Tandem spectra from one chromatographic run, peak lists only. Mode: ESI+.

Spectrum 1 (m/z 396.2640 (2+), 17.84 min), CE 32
ProductMz | 184.0735 | 371.7450 | 371.2459 | 293.1519 | 370.7439 | 86.0965 | 294.1595 | 380.7487 | 259.0011 | 300.1593 | 496.2493 | 264.2684 | 293.6540 | 387.7585 | 125.0002 | 380.2498 | 57.0701 | 93.0698 | 256.0022 | 558.4120 | 104.1070 | 286.1442 | 95.0855
abundance | 100 | 43 | 33 | 26 | 16 | 14 | 13 | 10 | 8 | 7 | 6 | 5 | 5 | 5 | 5 | 4 | 4 | 4 | 3 | 3 | 3 | 3 | 3

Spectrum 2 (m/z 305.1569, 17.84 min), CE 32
ProductMz | 305.1573 | 220.8838 | 218.8680 | 202.8733 | 290.9633 | 201.8656 | 219.8745 | 67.9349 | 203.8791 | 234.8996 | 242.9044 | 51.9404 | 216.8901 | 221.8844 | 230.8666 | 217.8580 | 84.9377 | 232.8822 | 102.9478 | 184.8634 | 200.8586 | 236.8779 | 272.9509 | 68.9428 | 220.9335 | 291.9628 | 204.8813 | 183.8555
abundance | 100 | 64 | 48 | 40 | 18 | 17 | 16 | 14 | 12 | 10 | 9 | 9 | 8 | 6 | 5 | 5 | 5 | 4 | 4 | 3 | 3 | 3 | 2 | 2 | 2 | 2 | 2 | 2

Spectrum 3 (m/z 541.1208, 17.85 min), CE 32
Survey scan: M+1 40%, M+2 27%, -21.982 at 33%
ProductMz | 541.1196 | 148.8565 | 310.8061 | 108.1960 | 127.5340
abundance | 100 | 12 | 12 | 12 | 11

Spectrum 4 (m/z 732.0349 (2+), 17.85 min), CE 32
ProductMz | 184.0734 | 732.0405 | 522.2646 | 104.1070 | 472.2843 | 521.2673 | 264.2685 | 520.5092 | 523.2627 | 502.4982 | 472.7840 | 124.9999 | 185.0766 | 280.2634 | 723.0342 | 884.4858 | 521.5153 | 463.2844 | 471.7854 | 259.0019 | 723.5255 | 503.4997 | 364.9832
abundance | 100 | 33 | 17 | 14 | 13 | 13 | 11 | 10 | 10 | 7 | 7 | 6 | 6 | 5 | 5 | 4 | 4 | 4 | 4 | 4 | 3 | 3 | 3

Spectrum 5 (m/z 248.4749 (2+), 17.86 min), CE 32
ProductMz | 227.4504 | 220.4443 | 236.4554 | 159.0650 | 227.9531 | 289.9208 | 188.0214 | 146.9743 | 233.1541 | 144.9563 | 96.9385 | 99.0441 | 115.0740 | 51.3090 | 82.4096
abundance | 100 | 69 | 51 | 50 | 43 | 35 | 32 | 30 | 27 | 26 | 23 | 22 | 22 | 20 | 19

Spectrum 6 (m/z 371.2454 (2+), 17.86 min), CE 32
ProductMz | 184.0734 | 293.1518 | 362.2589 | 86.0966 | 304.9435 | 202.8730 | 311.2946 | 322.9548 | 264.2697 | 125.0000 | 293.6539 | 259.0024 | 294.1599 | 300.1615 | 310.9292 | 292.9187 | 256.0035 | 362.7614 | 162.9470 | 185.0773 | 218.8676 | 286.9321 | 57.0700
abundance | 100 | 18 | 15 | 14 | 12 | 9 | 9 | 9 | 8 | 6 | 5 | 5 | 5 | 5 | 5 | 4 | 4 | 4 | 4 | 4 | 4 | 3 | 3

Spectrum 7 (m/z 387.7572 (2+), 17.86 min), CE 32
ProductMz | 184.0735 | 371.7461 | 371.2489 | 293.1518 | 86.0964 | 294.1567 | 372.2461 | 259.0013 | 293.6539 | 300.1602 | 125.0001 | 264.2684 | 380.7471 | 496.2472 | 370.7371 | 387.7574 | 57.0702 | 185.0774 | 93.0697 | 104.1072 | 301.1594 | 294.6601 | 81.0701 | 362.2616 | 95.0859
abundance | 100 | 36 | 24 | 22 | 14 | 13 | 12 | 11 | 8 | 7 | 7 | 6 | 6 | 6 | 6 | 5 | 4 | 4 | 4 | 4 | 3 | 3 | 3 | 3 | 3

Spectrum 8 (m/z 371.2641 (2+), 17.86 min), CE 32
ProductMz | 184.0736 | 371.2621 | 293.1520 | 86.0965 | 362.2609 | 322.9524 | 304.9421 | 264.2693 | 202.8742 | 124.9996 | 310.9325 | 294.1585 | 259.0020 | 362.7603 | 300.1591 | 293.6512 | 256.0008 | 185.0764 | 104.1073 | 220.8851 | 93.0689 | 218.8693 | 162.9471 | 286.1446
abundance | 100 | 29 | 20 | 14 | 12 | 12 | 10 | 9 | 8 | 6 | 6 | 5 | 5 | 5 | 5 | 5 | 4 | 4 | 4 | 4 | 3 | 3 | 3 | 3

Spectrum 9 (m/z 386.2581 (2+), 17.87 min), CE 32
ProductMz | 370.2452 | 256.0032 | 370.7458 | 184.0735 | 386.2589 | 264.2679 | 86.0964 | 434.1754 | 369.7480 | 493.2526 | 379.2490 | 93.0697 | 79.0543 | 95.0862 | 57.0702 | 81.0698 | 67.0542 | 104.1070 | 196.9304 | 214.9413 | 71.0852 | 237.9933 | 121.1013 | 251.1298 | 107.0856 | 247.1300
abundance | 100 | 45 | 41 | 24 | 13 | 12 | 11 | 11 | 10 | 8 | 8 | 7 | 6 | 6 | 6 | 6 | 5 | 5 | 5 | 4 | 4 | 4 | 3 | 3 | 3 | 3

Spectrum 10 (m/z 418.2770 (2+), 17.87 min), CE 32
ProductMz | 184.0735 | 371.7464 | 371.2454 | 370.7447 | 293.1525 | 372.2472 | 294.1563 | 380.7464 | 86.0960 | 300.1603 | 372.7432 | 264.2686 | 259.0019 | 184.0359 | 380.2506 | 125.0006 | 294.6582 | 496.2439 | 558.4119 | 387.2565 | 381.2513 | 185.0768 | 387.7573 | 370.2418 | 256.0076 | 258.0054
abundance | 100 | 34 | 32 | 24 | 20 | 17 | 15 | 13 | 13 | 7 | 7 | 6 | 6 | 5 | 5 | 5 | 5 | 4 | 4 | 4 | 4 | 4 | 4 | 3 | 3 | 3

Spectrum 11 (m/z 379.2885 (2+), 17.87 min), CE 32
ProductMz | 370.2458 | 184.0714 | 256.0026 | 370.7506 | 363.2778 | 104.1070 | 369.7455 | 86.0964 | 264.2693 | 372.2805 | 93.0694 | 434.1800 | 81.0700 | 461.3038 | 363.7791 | 79.0542 | 372.7878 | 255.0066 | 240.1582 | 95.0856 | 479.3077 | 71.0858 | 67.0543 | 260.1362 | 354.2730 | 57.0700 | 354.7697 | 242.0641
abundance | 100 | 40 | 38 | 36 | 25 | 18 | 17 | 16 | 16 | 14 | 12 | 12 | 12 | 10 | 10 | 10 | 9 | 8 | 7 | 7 | 7 | 7 | 7 | 7 | 7 | 6 | 6 | 6

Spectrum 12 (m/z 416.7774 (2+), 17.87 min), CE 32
ProductMz | 184.0734 | 370.2453 | 371.2476 | 371.7424 | 293.1518 | 86.0960 | 294.1563 | 370.7454 | 264.2668 | 256.0044 | 300.1615 | 380.2491 | 124.9994 | 104.1075 | 293.6544 | 95.0863 | 369.2446 | 388.2088 | 237.9905 | 115.2651
abundance | 100 | 42 | 31 | 25 | 23 | 14 | 13 | 12 | 10 | 9 | 7 | 7 | 6 | 5 | 5 | 5 | 4 | 4 | 4 | 4

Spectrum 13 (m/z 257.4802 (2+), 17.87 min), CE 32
ProductMz | 210.9711 | 180.9615 | 196.9548 | 194.9769 | 125.0270 | 218.8810 | 202.8845 | 217.8817 | 224.9878 | 302.7876 | 227.4521 | 197.9558 | 140.0676 | 219.8776 | 214.9703 | 216.8841 | 220.2517 | 262.0228 | 328.5751 | 66.1460 | 64.1898
abundance | 100 | 70 | 64 | 49 | 45 | 35 | 34 | 33 | 29 | 27 | 25 | 20 | 17 | 14 | 14 | 13 | 13 | 13 | 12 | 11 | 10

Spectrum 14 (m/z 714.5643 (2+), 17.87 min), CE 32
ProductMz | 184.0734 | 502.4958 | 520.5088 | 280.2630 | 685.5414 | 264.2701 | 849.5302 | 666.4868 | 542.4928 | 725.5468 | 685.0286 | 104.1069 | 850.5500 | 455.3076 | 521.5068 | 503.5066 | 667.4755 | 184.1088 | 330.0359 | 686.0272 | 348.0477 | 454.8042 | 543.4982 | 302.7971 | 772.4451 | 726.5484 | 121.1011 | 655.4609
abundance | 100 | 25 | 22 | 20 | 18 | 18 | 18 | 17 | 15 | 15 | 13 | 10 | 10 | 9 | 8 | 7 | 7 | 7 | 6 | 6 | 6 | 6 | 5 | 5 | 5 | 5 | 4 | 4

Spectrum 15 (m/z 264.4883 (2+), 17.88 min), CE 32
ProductMz | 227.4513 | 234.4595 | 236.4566 | 227.9520 | 220.4436 | 146.9745 | 243.4661 | 289.9181 | 236.9545 | 234.9601 | 96.9383 | 229.4501 | 128.9644 | 218.4459 | 74.9377 | 209.8790 | 210.8812 | 229.9505 | 220.9471 | 227.5020 | 241.8598 | 114.9483 | 72.9373 | 203.8821 | 144.9592 | 271.9073 | 208.8836 | 243.9695
abundance | 100 | 45 | 40 | 28 | 21 | 20 | 17 | 17 | 14 | 14 | 11 | 9 | 7 | 7 | 7 | 7 | 6 | 6 | 5 | 5 | 5 | 5 | 5 | 5 | 4 | 4 | 4 | 4

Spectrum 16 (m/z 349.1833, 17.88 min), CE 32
ProductMz | 349.1830 | 320.9652 | 302.9474 | 218.8893 | 272.9830 | 200.8785 | 216.8739 | 199.8748 | 232.9028 | 68.9136
abundance | 100 | 5 | 5 | 5 | 4 | 3 | 3 | 1 | 1 | 1

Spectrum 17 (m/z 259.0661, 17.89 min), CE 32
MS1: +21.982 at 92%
ProductMz | 215.0402 | 245.0508 | 185.0295 | 219.8755 | 218.8687 | 197.0302 | 167.0195 | 201.0256 | 227.0477 | 201.8654 | 231.0389 | 67.9349 | 213.0270 | 245.1080 | 203.8793 | 183.0139 | 220.8818
abundance | 100 | 98 | 32 | 16 | 14 | 12 | 9 | 8 | 7 | 5 | 5 | 5 | 5 | 4 | 4 | 4 | 3

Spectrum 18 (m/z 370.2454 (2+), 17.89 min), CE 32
ProductMz | 370.2459 | 311.2941 | 184.0737 | 322.9541 | 304.9409 | 256.0029 | 202.8725 | 310.9297 | 86.0961 | 218.8677 | 220.8845 | 342.4034 | 335.3902 | 324.9493 | 328.9481 | 336.9651 | 264.2685 | 342.8889 | 93.0697 | 286.9345 | 333.3898 | 292.9209 | 57.0698 | 83.0852 | 100.1112 | 349.4082 | 216.8913 | 81.0697
abundance | 100 | 98 | 43 | 41 | 35 | 34 | 30 | 21 | 17 | 13 | 12 | 10 | 10 | 10 | 9 | 8 | 8 | 7 | 7 | 7 | 6 | 6 | 5 | 5 | 5 | 5 | 5 | 5

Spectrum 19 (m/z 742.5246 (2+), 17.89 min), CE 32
ProductMz | 683.4586 | 521.2662 | 725.5568 | 666.4885 | 542.4924 | 522.2625 | 162.9553 | 104.1070 | 184.0742 | 146.9811 | 264.2689 | 483.2753 | 206.0541 | 482.7714 | 726.5504 | 258.0051 | 682.4552 | 667.4824 | 559.4601 | 759.4906 | 543.4936 | 460.1829 | 519.2641 | 463.1889 | 482.2730 | 558.4303 | 777.4854 | 481.7681
abundance | 100 | 89 | 79 | 76 | 70 | 55 | 43 | 42 | 36 | 35 | 27 | 24 | 22 | 17 | 17 | 16 | 15 | 14 | 14 | 14 | 13 | 13 | 12 | 11 | 8 | 8 | 8 | 7

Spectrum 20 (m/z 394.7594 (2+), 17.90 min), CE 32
ProductMz | 370.2452 | 256.0037 | 369.7457 | 184.0734 | 386.2602 | 379.2508 | 86.0965 | 369.2444 | 264.2694 | 434.1746 | 493.2492 | 255.0066 | 67.0545 | 93.0700 | 104.1073 | 95.0854 | 81.0702 | 57.0701 | 107.0860 | 121.1013 | 385.7601 | 378.7524 | 196.9315 | 79.0547 | 260.1367
abundance | 100 | 26 | 22 | 22 | 11 | 11 | 10 | 8 | 8 | 8 | 7 | 5 | 4 | 4 | 4 | 4 | 4 | 4 | 4 | 4 | 4 | 3 | 3 | 3 | 3

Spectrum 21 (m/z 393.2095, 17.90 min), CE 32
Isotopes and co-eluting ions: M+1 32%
ProductMz | 393.2075 | 184.0737 | 149.0611 | 270.2745
abundance | 100 | 2 | 2 | 1

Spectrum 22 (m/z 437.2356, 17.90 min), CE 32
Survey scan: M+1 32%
ProductMz | 437.2365 | 184.0721 | 86.0960 | 203.8819 | 202.8767 | 81.0567 | 144.9171
abundance | 100 | 8 | 2 | 2 | 2 | 2 | 2

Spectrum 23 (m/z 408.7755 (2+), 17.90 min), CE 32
ProductMz | 302.8207 | 370.2522 | 61.0974 | 110.6312 | 348.9152 | 86.6510
abundance | 100 | 96 | 91 | 90 | 88 | 83

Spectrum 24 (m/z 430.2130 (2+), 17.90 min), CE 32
ProductMz | 311.2956 | 430.2107 | 302.8110 | 184.0752 | 94.1097 | 73.9216 | 290.2614 | 339.9804
abundance | 100 | 24 | 22 | 21 | 18 | 17 | 17 | 17

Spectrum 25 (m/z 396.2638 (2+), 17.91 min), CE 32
ProductMz | 184.0735 | 371.7447 | 371.2456 | 293.1511 | 370.7430 | 380.7491 | 86.0965 | 294.1582 | 259.0017 | 300.1603 | 293.6557 | 496.2465 | 264.2686 | 311.2101 | 125.0003 | 387.7585 | 57.0704 | 286.1449 | 95.0861 | 256.0042 | 81.0702 | 93.0700 | 104.1070
abundance | 100 | 51 | 35 | 22 | 18 | 12 | 12 | 11 | 10 | 7 | 7 | 7 | 6 | 5 | 5 | 5 | 5 | 5 | 4 | 4 | 4 | 3 | 3

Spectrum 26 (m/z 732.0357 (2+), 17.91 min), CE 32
ProductMz | 184.0735 | 732.0276 | 521.2636 | 104.1070 | 522.2648 | 264.2695 | 520.5076 | 472.2847 | 146.9816 | 502.4938 | 124.9995 | 471.7857 | 672.4565 | 653.4557 | 548.4596 | 723.0211 | 280.2620 | 185.0767 | 884.4766
abundance | 100 | 29 | 12 | 12 | 11 | 9 | 9 | 8 | 8 | 7 | 6 | 5 | 5 | 4 | 4 | 4 | 4 | 4 | 4

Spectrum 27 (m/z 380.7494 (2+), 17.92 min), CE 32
ProductMz | 100.1121 | 184.0733 | 371.7455 | 215.7233 | 235.0260 | 541.3219 | 57.9354 | 125.0026 | 302.7898 | 259.0006 | 75.0480
abundance | 100 | 81 | 38 | 22 | 17 | 14 | 14 | 14 | 13 | 13 | 12

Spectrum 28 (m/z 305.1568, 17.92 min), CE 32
ProductMz | 305.1577 | 220.8838 | 218.8680 | 202.8731 | 290.9625 | 219.8750 | 201.8654 | 67.9349 | 203.8799 | 234.8991 | 242.9047 | 51.9402 | 221.8845 | 216.8896 | 230.8662 | 84.9380 | 217.8574 | 248.8784 | 102.9481 | 232.8820 | 200.8583 | 184.8636 | 236.8784 | 276.8535 | 185.8687 | 68.9426 | 272.9523 | 259.1403
abundance | 100 | 54 | 39 | 32 | 17 | 15 | 14 | 13 | 12 | 9 | 7 | 7 | 6 | 6 | 4 | 4 | 3 | 3 | 3 | 3 | 2 | 2 | 2 | 2 | 2 | 2 | 2 | 2

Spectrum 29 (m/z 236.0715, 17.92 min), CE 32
ProductMz | 107.9617 | 174.0060 | 176.0229 | 125.9719 | 207.9671 | 130.9438 | 189.9575 | 83.9301 | 175.9974 | 127.9683 | 221.9550 | 108.9595 | 208.0477 | 106.9641 | 119.9517 | 51.9403 | 105.0333 | 106.9446 | 101.9409 | 89.9510 | 221.9954 | 75.9353 | 86.0965 | 118.9439 | 193.9985 | 144.9592 | 121.9773 | 204.0170
abundance | 100 | 84 | 44 | 38 | 24 | 23 | 23 | 20 | 18 | 18 | 18 | 18 | 18 | 16 | 16 | 15 | 13 | 12 | 9 | 9 | 9 | 9 | 8 | 8 | 8 | 7 | 7 | 7

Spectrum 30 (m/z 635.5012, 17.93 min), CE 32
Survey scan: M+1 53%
ProductMz | 184.0732 | 104.1075 | 127.1144 | 377.3906 | 86.0957 | 132.0327 | 130.0002
abundance | 100 | 97 | 89 | 84 | 80 | 76 | 71

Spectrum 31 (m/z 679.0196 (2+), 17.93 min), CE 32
ProductMz | 522.2637 | 579.5338 | 521.2652 | 184.0733 | 341.3055 | 313.2719 | 620.5312 | 580.5370 | 523.2632 | 264.2691 | 619.5259 | 259.0016 | 95.0852 | 463.1901 | 104.1073 | 760.4920 | 109.1011 | 123.1172 | 258.0038 | 450.2998 | 679.0198 | 342.3105 | 759.5005 | 460.1979 | 293.1525 | 371.2398 | 125.0007 | 371.7457
abundance | 100 | 98 | 75 | 62 | 43 | 40 | 36 | 31 | 24 | 20 | 18 | 15 | 14 | 13 | 12 | 9 | 9 | 7 | 7 | 7 | 7 | 7 | 6 | 6 | 6 | 5 | 5 | 5

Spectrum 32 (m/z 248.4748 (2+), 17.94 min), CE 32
ProductMz | 227.4518 | 159.0659 | 188.0238 | 236.4575 | 220.4442 | 147.9916 | 146.9746 | 234.0326 | 227.9521 | 233.1549 | 99.0443 | 229.4473 | 189.0072 | 115.0749 | 217.0105 | 186.0083 | 235.0203 | 289.9212 | 236.9583 | 72.9373 | 144.9584 | 229.9554
abundance | 100 | 69 | 59 | 46 | 40 | 36 | 34 | 33 | 30 | 28 | 26 | 24 | 23 | 21 | 21 | 21 | 20 | 19 | 18 | 15 | 13 | 12

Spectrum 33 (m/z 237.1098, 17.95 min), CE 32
ProductMz | 223.0636 | 108.9593 | 106.9436 | 71.0493 | 191.0198 | 222.9556 | 207.0700 | 73.0468 | 209.0336 | 150.9886 | 204.9999 | 126.9689 | 107.0509 | 177.0038 | 148.9740 | 76.9324 | 161.0095 | 160.9746 | 93.9352 | 120.9584 | 122.9737 | 90.9759 | 94.9429 | 85.0643 | 116.9838 | 91.0565 | 173.0109 | 223.0187
abundance | 100 | 93 | 41 | 28 | 17 | 17 | 17 | 16 | 15 | 14 | 13 | 13 | 11 | 11 | 11 | 10 | 10 | 10 | 10 | 9 | 9 | 8 | 7 | 7 | 7 | 7 | 7 | 7

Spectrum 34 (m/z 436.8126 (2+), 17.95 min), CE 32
ProductMz | 184.0732 | 427.8053 | 427.3068 | 294.1544 | 86.0961 | 293.1507 | 428.3073 | 337.8886 | 504.9084 | 436.8128 | 143.3934 | 188.8566 | 122.0603 | 163.0366 | 155.9420 | 129.4729
abundance | 100 | 32 | 22 | 18 | 18 | 18 | 14 | 9 | 9 | 8 | 8 | 7 | 7 | 7 | 7 | 7

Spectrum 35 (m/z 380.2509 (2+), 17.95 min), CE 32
ProductMz | 100.1124 | 184.0746 | 57.9356 | 569.9483 | 111.8656 | 81.5524 | 72.7713
abundance | 100 | 19 | 13 | 12 | 10 | 9 | 9

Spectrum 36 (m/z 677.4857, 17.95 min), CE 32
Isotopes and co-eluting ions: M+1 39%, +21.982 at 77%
ProductMz | 80.9479 | 619.5266 | 184.0732
abundance | 100 | 11 | 6

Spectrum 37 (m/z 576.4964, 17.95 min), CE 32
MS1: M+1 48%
ProductMz | 576.4977 | 64.0504 | 64.0586 | 144.1346 | 302.7812 | 144.1135 | 539.7956 | 72.8811 | 285.2885
abundance | 100 | 3 | 1 | 1 | 1 | 1 | 1 | 1 | 1

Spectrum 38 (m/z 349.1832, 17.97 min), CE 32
ProductMz | 349.1829 | 272.9820 | 320.9606 | 200.8791 | 302.9488 | 218.8898 | 216.8727 | 139.0146 | 256.8712 | 302.8246 | 214.8967 | 196.9750 | 302.7584 | 217.8861 | 268.9909 | 84.9375
abundance | 100 | 7 | 6 | 6 | 5 | 4 | 4 | 2 | 1 | 1 | 1 | 1 | 1 | 1 | 1 | 1

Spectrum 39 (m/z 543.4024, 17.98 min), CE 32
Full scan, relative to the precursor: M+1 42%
ProductMz | 77.4161 | 171.0756 | 53.7105
abundance | 100 | 97 | 74

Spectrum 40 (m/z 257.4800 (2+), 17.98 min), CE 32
ProductMz | 210.9722 | 196.9572 | 180.9621 | 125.0269 | 194.9783 | 218.8829 | 224.9886 | 202.8857 | 217.8808 | 227.4541 | 140.0693 | 145.9672 | 242.9988 | 197.9576 | 166.9461 | 219.8833 | 199.8796 | 144.9597 | 216.8728 | 200.8975 | 83.9307 | 51.9403 | 228.9837 | 182.9421 | 203.8833 | 67.9351 | 113.9405 | 80.9485
abundance | 100 | 73 | 71 | 45 | 36 | 33 | 32 | 30 | 27 | 24 | 16 | 13 | 13 | 13 | 12 | 12 | 11 | 11 | 11 | 11 | 11 | 11 | 10 | 9 | 9 | 8 | 8 | 8

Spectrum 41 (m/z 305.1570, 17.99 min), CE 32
ProductMz | 305.1578 | 220.8838 | 218.8680 | 202.8733 | 219.8746 | 290.9623 | 201.8653 | 67.9351 | 203.8800 | 234.8991 | 51.9403 | 242.9048 | 216.8898 | 221.8855 | 230.8659 | 232.8836 | 217.8583 | 84.9376 | 102.9485 | 277.8519 | 184.8642 | 272.9510 | 200.8591 | 236.8798 | 68.9425 | 291.9604
abundance | 100 | 56 | 43 | 36 | 16 | 16 | 14 | 12 | 11 | 10 | 8 | 7 | 6 | 6 | 5 | 4 | 4 | 3 | 3 | 2 | 2 | 2 | 2 | 2 | 2 | 2

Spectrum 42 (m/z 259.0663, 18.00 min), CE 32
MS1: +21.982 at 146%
ProductMz | 215.0402 | 245.0507 | 185.0298 | 219.8748 | 218.8678 | 197.0303 | 167.0186 | 183.0154 | 227.0475 | 201.0255 | 67.9349 | 201.8649 | 231.0360 | 220.8838 | 213.0256 | 203.8815 | 170.1175 | 51.9403
abundance | 100 | 95 | 31 | 18 | 15 | 15 | 11 | 8 | 7 | 6 | 6 | 6 | 5 | 5 | 4 | 4 | 4 | 4

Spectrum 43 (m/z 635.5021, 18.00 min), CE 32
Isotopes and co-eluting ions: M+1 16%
ProductMz | 184.0732 | 104.1069 | 124.9979 | 113.9505
abundance | 100 | 86 | 77 | 67

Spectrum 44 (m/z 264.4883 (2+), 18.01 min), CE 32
ProductMz | 227.4516 | 234.4597 | 236.4564 | 227.9519 | 220.4430 | 146.9744 | 234.9591 | 236.9564 | 289.9182 | 243.4640 | 229.4500 | 74.9373 | 96.9374 | 128.9632 | 241.8599 | 210.8801 | 209.8784 | 208.8818 | 220.9443 | 206.8690 | 218.4474 | 243.9655 | 57.9353 | 203.8810 | 99.0804 | 271.9076 | 106.9592 | 211.4359
abundance | 100 | 41 | 36 | 29 | 20 | 17 | 15 | 14 | 14 | 14 | 14 | 10 | 9 | 8 | 7 | 7 | 7 | 6 | 6 | 5 | 5 | 5 | 5 | 4 | 4 | 4 | 4 | 4

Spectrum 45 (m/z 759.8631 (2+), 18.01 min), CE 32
ProductMz | 184.0735 | 185.0766 | 598.8921 | 125.0000 | 439.9168 | 599.8921
abundance | 100 | 13 | 11 | 5 | 4 | 3

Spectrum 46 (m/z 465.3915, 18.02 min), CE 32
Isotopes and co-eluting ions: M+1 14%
ProductMz | 465.3923 | 423.1344 | 246.0907 | 405.1246 | 232.0767 | 419.1410 | 288.1367 | 437.1520 | 327.0529 | 406.1249 | 433.3699 | 454.8983 | 339.0587 | 100.9287 | 89.0214 | 289.9183 | 218.0614
abundance | 100 | 4 | 4 | 3 | 2 | 2 | 2 | 2 | 1 | 1 | 1 | 1 | 1 | 1 | 1 | 1 | 1

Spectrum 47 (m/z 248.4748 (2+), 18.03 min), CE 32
ProductMz | 227.4513 | 188.0218 | 159.0644 | 220.4447 | 227.9529 | 146.9746 | 233.1543 | 236.4591 | 186.0065 | 147.9914 | 189.0053 | 234.0317 | 99.0442 | 302.7979 | 217.0094 | 236.9577 | 96.9383 | 289.9207 | 115.0756 | 235.0147 | 218.4490 | 203.8836 | 220.0417 | 118.9445 | 108.7867 | 73.5817 | 70.9442
abundance | 100 | 70 | 69 | 49 | 39 | 38 | 37 | 37 | 32 | 30 | 29 | 28 | 27 | 26 | 23 | 20 | 19 | 19 | 19 | 18 | 14 | 14 | 14 | 13 | 13 | 12 | 11

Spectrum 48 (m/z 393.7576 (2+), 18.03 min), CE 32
ProductMz | 184.0738 | 384.7538 | 86.0967 | 385.2548 | 478.3263 | 384.2536 | 349.4107 | 309.1529 | 259.0008 | 125.0010 | 450.2969 | 302.7854 | 347.4076 | 393.7607 | 185.0793 | 326.1752 | 57.0704 | 378.2765 | 260.2381 | 141.1702 | 249.5035 | 158.9710 | 137.0726 | 207.7748
abundance | 100 | 46 | 17 | 17 | 13 | 13 | 11 | 10 | 10 | 7 | 7 | 7 | 7 | 6 | 6 | 6 | 5 | 5 | 5 | 5 | 5 | 5 | 4 | 4

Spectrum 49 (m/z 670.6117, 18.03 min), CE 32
ProductMz | 670.6034 | 301.2129 | 302.2178 | 95.0856
abundance | 100 | 4 | 3 | 1

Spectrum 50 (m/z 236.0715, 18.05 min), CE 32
ProductMz | 107.9616 | 174.0061 | 176.0226 | 125.9718 | 51.9403 | 108.9591 | 83.9300 | 207.9683 | 130.9438 | 175.9974 | 106.9639 | 208.0497 | 193.9964 | 119.9520 | 189.9578 | 106.9433 | 127.9678 | 105.0339 | 221.9542 | 80.9480 | 82.9447 | 192.9216 | 101.9405 | 121.9789 | 104.9487 | 147.9905 | 190.0385 | 144.9580
abundance | 100 | 74 | 38 | 35 | 24 | 24 | 20 | 17 | 17 | 17 | 15 | 14 | 14 | 14 | 13 | 12 | 11 | 11 | 11 | 10 | 9 | 9 | 9 | 8 | 8 | 8 | 7 | 7

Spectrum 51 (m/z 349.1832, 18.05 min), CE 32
ProductMz | 349.1826 | 272.9820 | 320.9595 | 200.8791 | 218.8904 | 302.9481 | 216.8741 | 139.0154 | 80.9485 | 199.8723 | 228.8741 | 201.8814
abundance | 100 | 7 | 7 | 5 | 5 | 4 | 4 | 2 | 1 | 1 | 1 | 1

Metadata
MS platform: Thermo Q Exactive HF-X Orbitrap
Run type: pooled QC
Sample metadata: material: Seminal plasma; chromatography: Reversed phase; Acquity UPLC HSS T3 C18 (100 x 2.1mm, 1.8um)
Dataset: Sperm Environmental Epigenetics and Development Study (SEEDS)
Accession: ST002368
